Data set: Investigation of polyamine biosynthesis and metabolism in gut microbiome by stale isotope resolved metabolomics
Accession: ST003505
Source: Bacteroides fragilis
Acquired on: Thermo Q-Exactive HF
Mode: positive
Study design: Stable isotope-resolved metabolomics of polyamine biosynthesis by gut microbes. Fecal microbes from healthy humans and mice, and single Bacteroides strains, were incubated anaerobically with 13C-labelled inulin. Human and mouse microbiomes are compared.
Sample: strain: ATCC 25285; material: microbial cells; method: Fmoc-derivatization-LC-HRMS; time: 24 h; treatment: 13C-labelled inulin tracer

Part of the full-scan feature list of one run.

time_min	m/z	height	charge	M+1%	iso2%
8.71	332.1281	2.2e6	1	22	-
8.71	412.1944	2.1e6	-	-	-
8.71	737.1829	1.6e6	1	52	73
8.71	165.0773	1.6e6	-	-	-
8.71	292.1332	1.4e6	-	-	-
8.71	84.5349	1.3e6	-	-	-
8.71	118.0501	1.3e6	-	-	-
8.71	77.1368	1.2e6	-	-	-
8.71	426.1128	1.1e6	-	-	-
8.71	77.1925	1.1e6	-	-	-
8.71	719.2336	1.1e6	-	-	-
8.71	336.6083	1.1e6	-	-	-
8.71	178.9197	1.1e6	-	-	-
8.71	295.2266	1.0e6	-	-	-
8.71	224.1281	1.0e6	-	-	-
8.71	194.1177	9.9e5	-	-	-
8.71	358.1282	9.9e5	-	-	-
8.71	277.2162	9.6e5	-	-	-
8.71	562.2040	9.5e5	-	-	-
8.71	874.4703	9.1e5	-	-	-
8.71	177.0700	8.4e5	-	-	-
8.71	669.2590	8.0e5	-	-	-
8.72	675.2695	2.0e6	1	68	-
8.72	84.5333	1.9e6	-	-	-
8.72	121.0876	1.9e6	-	-	-
8.72	636.4448	1.8e6	1	47	-
8.72	491.1486	1.7e6	-	-	-
8.72	532.1938	1.6e6	-	-	-
8.72	176.0627	8.9e5	-	-	-
8.72	365.1381	8.0e5	-	-	-
8.72	625.7799	8.0e5	-	-	-
8.73	343.1552	3.5e6	-	-	-
8.73	84.0814	1.4e6	-	-	-
8.73	389.1261	1.1e6	-	-	-
8.73	296.1281	1.1e6	-	-	-
8.73	179.1028	1.0e6	-	-	-
8.73	726.3477	1.0e6	-	-	-
8.73	441.0788	9.4e5	-	-	-
8.73	154.0499	8.6e5	-	-	-
8.73	686.2540	8.5e5	2	111	-
8.73	706.2221	8.3e5	2	138	-
8.74	338.1192	4.8e6	-	-	-
8.74	161.0576	1.3e6	-	-	-
8.74	338.1761	1.0e6	-	-	-
8.74	206.5570	3.5e6	2	20	-
8.74	700.7587	2.0e6	2	76	-
8.74	377.1240	1.9e6	-	-	-
8.74	197.5517	1.8e6	-	-	-
8.74	731.1931	1.5e6	-	-	-
8.74	518.6908	1.2e6	-	-	-
8.74	197.1172	1.1e6	-	-	-
8.74	173.0922	1.0e6	-	-	-
8.75	635.4415	4.3e6	-	-	-
8.76	373.1521	5.4e6	1	22	-
8.76	284.3312	1.0e6	-	-	-
8.76	466.2708	8.0e5	-	-	-
8.77	129.1024	5.3e6	-	-	-
8.77	338.4925	9.8e5	-	-	-
8.77	426.1809	9.4e5	-	-	-
8.77	625.2782	8.4e5	-	-	-
8.77	230.0747	8.1e5	-	-	-
8.78	415.2114	2.0e6	-	-	-
8.78	532.6955	1.3e6	-	-	-
8.79	179.0783	3.3e6	-	-	-
8.79	304.8719	2.9e6	-	-	-
8.79	459.1549	2.9e6	1	30	-
8.79	689.2467	2.7e6	-	-	-
8.79	542.2287	2.0e6	1	45	-
8.79	327.3368	1.2e6	-	-	-
8.79	237.0870	9.3e5	-	-	-
8.79	553.1972	8.5e5	-	-	-
8.79	512.1909	8.5e5	-	-	-
8.81	102.0554	1.3e6	-	-	-
8.81	727.2482	8.2e5	2	99	-
8.82	519.6778	5.7e6	2	67	-
8.82	688.2435	5.3e6	2	85	-
8.82	299.3138	3.0e6	-	-	-
8.82	159.1493	2.2e6	-	-	-
8.82	179.2220	1.4e6	-	-	-
8.82	300.3171	1.2e6	-	-	-
8.82	479.1492	9.7e5	-	-	-
8.82	498.6725	9.1e5	-	-	-
8.82	178.9483	8.5e5	-	-	-
8.83	351.1121	6.1e6	2	50	-
8.83	419.1730	4.9e6	1	32	-
8.83	212.0650	4.2e6	-	-	-
8.83	209.5615	3.4e6	-	-	-
8.83	699.3382	2.2e6	1	52	-
8.83	687.2279	1.6e6	-	-	-
8.83	404.1494	1.6e6	-	-	-
8.83	701.2141	1.5e6	1	52	-
8.83	717.1881	1.3e6	1	32	-
8.83	682.2434	1.3e6	2	115	-
8.83	433.0847	1.3e6	-	-	-
8.83	783.4089	1.1e6	1	64	-
8.83	282.1489	1.0e6	-	-	-
8.83	522.2599	8.7e5	-	-	-
8.84	203.0597	2.9e6	2	26	-
8.84	111.0394	2.7e6	-	-	-
8.84	182.0813	2.2e6	-	-	-
8.84	513.6778	1.8e6	2	67	-
8.84	345.1122	1.1e6	2	39	-
8.84	188.5469	8.7e5	-	-	-
8.85	430.2800	1.1e6	-	-	-
8.85	511.6892	8.1e5	-	-	-
8.86	445.1758	5.1e6	1	35	-
8.87	665.4518	1.4e6	1	37	-
8.87	177.0442	1.2e6	-	-	-
8.87	88.0236	1.0e6	-	-	-
8.87	371.2807	9.5e5	-	-	-
8.87	448.2902	8.9e5	-	-	-
8.87	449.1384	8.6e5	-	-	-
8.88	328.3210	6.1e6	1	26	10
8.88	286.5727	2.2e6	2	49	-
8.88	459.1888	1.9e6	-	-	-
8.88	688.3362	1.3e6	1	56	-
8.88	205.5379	1.3e6	-	-	-
8.89	463.2056	1.6e6	-	-	-
8.89	179.5468	1.2e6	-	-	-
8.89	299.2581	1.1e6	-	-	-
8.90	98.5125	4.8e6	-	-	-
8.90	370.1285	1.1e6	1	32	-
8.90	212.5667	1.1e6	-	-	-
8.90	168.0389	1.0e6	-	-	-
8.90	188.5520	8.6e5	-	-	-
8.92	123.0406	9.8e5	-	-	-
8.93	462.2023	4.6e6	-	-	-
8.93	353.1860	2.9e6	-	-	-
8.93	455.1384	1.0e6	2	59	-
8.95	111.0394	4.7e6	-	-	-
8.95	102.0343	3.8e6	-	-	-
8.95	110.0203	2.8e6	-	-	-
8.95	125.9865	1.6e6	-	-	-
8.95	268.2271	8.9e5	-	-	-
8.96	285.5830	7.8e6	2	41	-
8.96	470.1439	1.7e6	2	70	-
8.96	82.5377	1.7e6	-	-	-
8.96	102.5095	1.1e6	-	-	-
8.97	360.3746	4.0e6	-	-	-
8.97	222.0402	9.9e5	-	-	-
8.98	476.1438	3.8e6	2	63	-
8.98	426.6094	2.6e6	2	42	-
8.98	469.1792	2.1e6	-	-	-
8.98	279.5831	1.8e6	-	-	-
8.98	166.0301	1.6e6	-	-	-
8.98	460.2233	9.9e5	1	34	-
8.98	733.6200	8.7e5	1	51	-
8.98	384.1443	8.1e5	-	-	-
8.99	370.1650	3.1e6	1	22	-
8.99	158.0439	2.9e6	2	22	-
8.99	113.9640	2.7e6	-	-	-
8.99	223.0591	2.0e6	2	30	-
8.99	167.0856	1.9e6	1	17	-
8.99	214.0539	1.8e6	-	-	-
8.99	367.1177	1.8e6	1	29	-
8.99	166.0777	1.6e6	-	-	-
8.99	159.0604	1.2e6	2	23	-
8.99	178.5572	1.2e6	-	-	-
8.99	148.0968	1.1e6	-	-	-
8.99	179.1544	8.7e5	-	-	-
8.99	234.5672	8.6e5	-	-	-
9.00	155.5412	4.3e6	2	18	-
9.00	189.0395	3.3e6	1	10	-
9.00	391.2842	1.7e6	-	-	-
9.00	176.0545	1.3e6	-	-	-
9.00	102.0134	9.3e5	-	-	-
9.00	88.0236	8.2e5	-	-	-
9.01	146.5359	1.3e6	-	-	-
9.01	154.5221	8.7e5	-	-	-
9.02	76.0400	8.2e5	-	-	-
9.03	90.5264	8.0e6	-	-	-
9.03	98.5125	5.2e6	-	-	-
9.03	542.6718	2.1e6	2	73	-
9.03	453.2384	8.1e5	-	-	-
9.04	393.2859	5.0e6	1	26	-
9.04	446.4205	3.3e6	1	31	-
9.04	398.2415	2.4e6	1	25	-
9.04	314.3417	2.0e6	1	24	-
9.04	493.1377	1.8e6	2	51	-
9.04	81.5212	9.4e5	-	-	-
9.04	711.2367	8.4e5	-	-	-
9.05	374.1061	4.7e6	2	45	-
9.05	309.3264	4.2e6	1	23	-
9.05	302.5769	3.0e6	2	40	-
9.05	548.2757	2.9e6	1	36	-
9.05	728.2312	1.7e6	2	82	-
9.05	421.3173	1.5e6	1	35	-
9.05	425.2069	1.4e6	1	37	-
9.05	368.1060	1.2e6	-	-	-
9.05	111.0205	9.0e5	-	-	-
9.05	607.3124	8.6e5	-	-	-
9.06	99.5316	7.6e6	-	-	-
9.06	559.6656	4.1e6	2	75	-
9.06	111.0394	3.9e6	-	-	-
9.06	104.0532	3.6e6	-	-	-
9.06	570.2578	1.6e6	1	33	-
9.06	97.9918	1.3e6	-	-	-
9.06	510.1315	1.2e6	2	66	-
9.09	202.0519	2.9e6	2	29	-
9.10	214.5456	5.4e6	-	-	-
9.10	745.2239	3.3e6	2	91	-
9.10	426.3213	2.8e6	2	53	-
9.10	146.0448	2.6e6	-	-	-
9.10	235.0589	2.2e6	-	-	-
9.10	483.1914	2.2e6	1	31	-
9.10	767.2025	1.6e6	1	45	15
9.10	205.5406	1.2e6	-	-	-
9.10	418.3892	9.3e5	1	33	-
9.10	427.0490	8.6e5	-	-	-
9.11	762.2187	5.9e6	2	102	-
9.11	104.0532	5.7e6	1	6	-
9.11	410.0829	3.8e6	-	-	-
9.11	211.0572	3.1e6	2	23	-
9.11	389.1529	2.1e6	1	23	-
9.11	797.1641	1.8e6	1	34	34
9.11	512.3946	1.2e6	1	38	-
9.11	304.8727	1.0e6	-	-	-
9.11	148.0427	9.5e5	-	-	-
9.12	118.0865	7.9e6	-	-	-
9.12	781.1921	1.8e6	1	39	-
9.12	568.6707	1.4e6	2	72	-
9.12	152.0706	1.1e6	-	-	-
9.12	199.5493	9.1e5	-	-	-
9.12	213.0543	8.5e5	-	-	-
9.12	383.1108	8.5e5	1	37	-
9.13	328.1366	4.9e6	1	23	6
9.13	426.0456	3.8e6	-	-	-
9.13	223.5509	2.7e6	-	-	-
9.13	414.0951	2.7e6	1	24	14
9.13	213.5265	2.5e6	2	25	-
9.13	215.0472	1.4e6	-	-	-
9.13	442.0900	9.9e5	-	-	-
9.13	559.1244	8.1e5	1	32	-
9.13	754.2297	8.0e5	2	78	-
9.14	176.0376	3.2e6	-	-	-
9.14	282.2064	2.1e6	1	28	-
9.14	340.3210	1.7e6	1	37	-
9.14	743.2456	1.4e6	1	45	-
9.14	342.3274	1.2e6	-	-	-
9.14	270.3155	1.1e6	1	31	-
9.14	245.0043	9.4e5	-	-	-
9.14	246.5669	8.7e5	-	-	-
9.15	871.3996	1.6e6	1	49	-
9.15	543.6794	1.2e6	2	68	-
9.15	344.3344	1.1e6	-	-	-
9.15	411.0861	9.1e5	-	-	-
9.15	346.3410	8.2e5	-	-	-
9.16	746.2306	3.8e6	2	92	-
9.16	729.2376	1.1e6	2	102	-
9.16	527.1522	9.5e5	-	-	-
9.17	375.1137	6.8e6	2	44	-
9.17	560.6732	5.5e6	2	61	-
9.17	452.1165	1.6e6	-	-	-
9.17	589.2048	1.2e6	-	-	-
9.17	552.6832	9.1e5	2	108	-
9.17	419.3136	8.0e5	2	72	-
9.18	749.2198	1.9e6	-	-	-
9.18	358.1200	1.2e6	-	-	-
9.18	791.3190	1.0e6	-	-	-
9.18	598.2017	9.1e5	2	75	-
9.18	443.0944	8.7e5	-	-	-
9.18	544.6873	7.6e6	2	69	-
9.18	730.2467	4.6e6	2	72	-
9.18	581.2196	3.8e6	2	72	-
9.18	304.8751	1.3e6	-	-	-
9.18	713.2513	9.3e5	2	93	-
9.18	536.6987	9.2e5	2	85	-
9.19	711.2732	1.3e6	1	61	-
9.19	397.2010	1.2e6	-	-	-
9.19	527.6935	1.1e6	2	72	-
9.19	396.6564	1.1e6	2	56	-
9.19	400.1336	1.0e6	-	-	-
9.19	203.0525	9.7e5	-	-	-
9.19	575.2522	8.6e5	2	83	-
9.19	706.2713	8.5e5	-	-	-
9.20	423.1494	1.3e6	-	-	-
9.20	735.2285	1.1e6	-	-	-
9.20	455.1657	9.9e5	-	-	-
9.21	520.7127	1.7e6	1	41	-
9.21	697.2660	1.0e6	-	-	-
9.22	714.2603	7.8e6	2	80	-
9.22	565.2337	4.4e6	2	64	-
9.22	484.4361	2.3e6	1	42	-
9.22	207.5649	2.3e6	-	-	-
9.22	790.3156	1.7e6	-	-	-
9.22	135.0805	1.5e6	-	-	-
9.22	765.1918	1.3e6	1	42	-
9.22	304.8683	8.9e5	-	-	-
9.22	602.7616	8.8e5	2	91	-
9.22	751.5826	8.5e5	-	-	-
9.22	750.2234	8.3e5	-	-	-
9.23	376.2951	4.4e6	2	63	-
9.23	372.3473	3.9e6	1	25	-
9.23	119.0858	3.4e6	-	-	-
9.23	281.1384	2.5e6	1	18	-
9.23	386.3629	2.1e6	-	-	-
9.23	202.0788	2.1e6	2	42	-
9.23	395.6600	1.6e6	-	-	-
9.23	792.3061	1.2e6	1	31	-
9.23	315.2530	9.1e5	-	-	-
9.23	557.2450	8.9e5	-	-	-
9.23	706.7720	8.1e5	-	-	-
9.24	279.2319	2.8e6	-	-	-
9.24	701.2828	2.7e6	1	61	-
9.24	703.2587	2.0e6	1	58	-
9.24	521.2144	1.5e6	-	-	-
9.24	374.1861	1.5e6	1	28	-
9.24	198.5596	1.3e6	-	-	-
9.24	419.1276	1.1e6	-	-	-
9.24	697.7688	1.0e6	-	-	-
9.25	717.2481	6.2e6	1	47	15
9.25	144.0656	3.7e6	-	-	-
9.25	218.0537	2.8e6	2	34	-
9.25	130.0864	2.7e6	-	-	-
9.25	495.1803	2.2e6	1	32	-
9.25	330.1100	1.9e6	-	-	-
9.25	435.1001	1.8e6	-	-	-
9.25	460.2692	1.7e6	-	-	-
9.25	757.7659	1.6e6	2	95	-
9.25	394.0740	1.6e6	-	-	-
9.25	690.2855	1.2e6	2	103	-
9.26	219.5746	4.9e6	2	18	-
9.26	733.2204	3.2e6	1	48	-
9.26	230.5809	2.7e6	2	37	-
9.26	122.0679	1.6e6	-	-	-
9.26	436.0469	1.4e6	-	-	-
9.26	337.2348	1.2e6	-	-	-
9.26	244.2272	1.1e6	-	-	-
9.27	741.7801	4.7e6	2	80	-
9.27	210.5693	3.0e6	2	25	-
9.27	608.7390	2.9e6	2	90	-
9.27	416.3735	2.1e6	1	17	-
9.27	385.2121	1.9e6	-	-	-
9.27	295.1177	1.2e6	-	-	-
9.28	374.1345	4.7e6	1	23	-
9.28	572.2065	3.4e6	2	87	-
9.28	374.3630	3.0e6	-	-	-
9.28	434.0489	3.0e6	-	-	-
9.28	174.0762	2.9e6	-	-	-
9.28	708.2772	1.9e6	2	90	-
9.28	785.2850	1.8e6	2	94	-
9.28	821.8161	1.4e6	2	106	-
9.28	120.0931	1.4e6	-	-	-
9.28	588.1929	1.1e6	2	64	-
9.28	128.0708	1.1e6	-	-	-
9.28	804.2593	1.1e6	-	-	-
9.28	84.0814	9.1e5	-	-	-
9.28	178.9480	9.0e5	-	-	-
9.29	417.2166	4.3e6	1	20	-
9.29	604.2415	2.8e6	1	41	-
9.29	538.7036	2.1e6	-	-	-
9.29	402.6332	2.1e6	2	55	-
9.29	101.0795	2.1e6	-	-	-
9.29	396.2363	1.3e6	-	-	-
9.29	615.7114	1.2e6	-	-	-
9.29	829.7942	1.1e6	-	-	-
9.29	238.0865	9.6e5	-	-	-
9.29	660.2206	8.3e5	-	-	-
9.30	873.2987	2.7e6	-	-	-
9.30	224.1281	1.5e6	-	-	-
9.30	369.6318	1.4e6	-	-	-
9.30	828.7903	1.2e6	-	-	-
9.31	870.3493	9.8e5	-	-	-
9.32	233.0598	3.0e6	2	39	-
9.32	539.2056	1.5e6	-	-	-
9.32	751.7819	1.0e6	2	138	-
9.32	718.2801	9.7e5	-	-	-
9.32	795.2877	8.9e5	2	140	-
9.32	390.1100	8.6e5	-	-	-
9.32	524.2754	8.4e5	-	-	-
9.33	872.2953	3.7e6	2	116	-
9.33	543.2275	2.2e6	1	43	-
9.33	731.2776	1.4e6	-	-	-
9.33	839.2956	1.3e6	-	-	-
9.34	395.2327	3.6e6	-	-	-
9.34	288.2533	3.3e6	-	-	-
9.34	106.7893	2.5e6	-	-	-
9.34	524.2180	2.4e6	1	35	-
9.34	875.3036	1.5e6	-	-	-
9.34	395.1968	1.3e6	-	-	-
9.34	333.1232	8.6e5	-	-	-
9.35	582.2595	6.7e6	-	-	-
9.35	206.1005	6.0e6	-	-	-
9.35	427.1924	5.1e6	-	-	-
9.35	369.1301	2.9e6	-	-	-
9.35	853.3221	2.6e6	1	47	-
9.35	399.1702	1.8e6	-	-	-
9.35	659.2171	1.4e6	-	-	-
9.35	427.6672	1.2e6	-	-	-
9.35	199.1442	8.6e5	-	-	-
9.36	119.0686	3.8e6	-	-	-
9.36	120.9734	1.4e6	-	-	-
9.36	225.1022	1.9e6	-	-	-
9.36	382.3677	1.7e6	-	-	-
9.36	718.7803	1.5e6	-	-	-
9.36	891.2689	1.3e6	-	-	-
9.36	786.3164	1.3e6	-	-	-
9.36	182.0939	1.2e6	-	-	-
9.37	383.1751	7.3e6	1	24	-
9.37	465.1211	6.4e6	1	37	-
